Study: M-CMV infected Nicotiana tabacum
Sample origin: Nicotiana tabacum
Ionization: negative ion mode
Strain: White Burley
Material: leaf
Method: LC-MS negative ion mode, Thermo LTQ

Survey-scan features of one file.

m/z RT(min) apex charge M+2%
405.3 4.19 1.2e3 - -
825.4 4.19 1.1e3 - -
433.4 4.19 1.1e3 - -
871.4 4.19 7.7e2 - -
943.8 4.19 7.6e2 - -
658.8 4.19 6.1e2 - -
314.2 4.19 5.9e2 - -
479.3 4.19 5.5e2 - -
801.4 4.20 1.0e3 - -
847.3 4.20 7.7e2 - -
375.2 4.20 6.4e2 - -
913.0 4.20 5.9e2 - -
644.5 4.20 5.4e2 - -
633.7 4.20 5.1e2 - -
228.7 4.21 1.9e3 - -
455.1 4.21 7.7e2 - -
287.2 4.21 7.0e2 - -
757.0 4.21 6.0e2 - -
394.3 4.21 5.7e2 - -
599.3 4.21 5.4e2 - -
427.4 4.21 1.6e3 1 -
432.5 4.21 5.6e2 - -
467.4 4.23 1.0e3 - -
421.3 4.23 9.0e2 - -
649.2 4.23 8.8e2 1 -
376.3 4.23 7.3e2 - -
623.3 4.23 5.7e2 - -
523.4 4.23 5.4e2 - -
357.2 4.24 1.0e3 - -
553.4 4.24 7.8e2 - -
720.8 4.24 5.4e2 - -
664.9 4.24 5.3e2 - -
547.4 4.24 5.3e2 - -
433.2 4.25 1.6e3 1 -
142.3 4.25 1.3e3 - -
372.3 4.25 6.6e2 - -
386.8 4.25 5.9e2 - -
333.5 4.25 5.8e2 - -
325.2 4.26 2.3e3 - -
195.1 4.26 1.5e3 - -
370.8 4.26 1.2e3 - -
356.4 4.26 1.2e3 - -
236.2 4.26 1.1e3 - -
754.6 4.26 5.5e2 - -
821.3 4.26 4.6e3 1 24
286.7 4.26 7.2e2 - -
370.4 4.26 5.8e2 - -
689.5 4.27 3.0e3 1 15
517.5 4.27 2.0e3 1 -
507.4 4.27 1.7e3 1 26
90.2 4.27 1.6e3 - -
833.4 4.27 1.1e3 1 -
267.0 4.27 7.6e2 - -
625.4 4.27 6.4e2 - -
531.3 4.27 5.8e2 - -
727.7 4.27 5.3e2 - -
633.3 4.27 5.3e2 - -
618.5 4.28 1.8e3 1 -
207.1 4.28 1.1e3 - -
482.6 4.28 6.4e2 - -
503.3 4.28 5.8e2 - -
713.3 4.28 5.6e2 - -
723.4 4.28 5.2e2 - -
254.5 4.29 3.1e3 - -
153.1 4.29 2.0e3 - -
500.9 4.29 8.8e2 - -
348.2 4.29 7.5e2 - -
770.7 4.29 7.5e2 - -
522.6 4.29 6.1e2 - -
641.1 4.29 5.3e2 - -
552.3 4.29 5.1e2 - -
451.4 4.30 4.3e3 1 -
541.4 4.30 1.1e3 - -
427.2 4.30 8.0e2 - -
510.4 4.30 5.6e2 - -
655.4 4.30 5.3e2 - -
203.1 4.31 1.1e3 - -
321.3 4.31 1.0e3 - -
282.3 4.31 9.5e2 - -
551.3 4.31 7.9e2 - -
820.5 4.31 7.5e2 - -
324.2 4.31 7.1e2 - -
990.2 4.31 5.2e2 - -
611.3 4.31 5.1e2 - -
559.5 4.32 1.3e3 1 -
498.6 4.32 7.6e2 - -
350.3 4.32 7.2e2 - -
657.5 4.32 6.5e2 1 -
378.4 4.32 5.6e2 - -
643.3 4.32 2.9e3 1 26
517.4 4.32 1.7e3 - -
487.3 4.32 8.6e2 - -
663.3 4.32 6.1e2 - -
278.3 4.32 5.8e2 - -
629.4 4.32 5.3e2 - -
660.4 4.33 1.3e3 - -
461.4 4.33 6.9e2 - -
176.4 4.33 5.7e2 - -
312.3 4.33 5.5e2 - -
704.5 4.33 5.3e2 - -
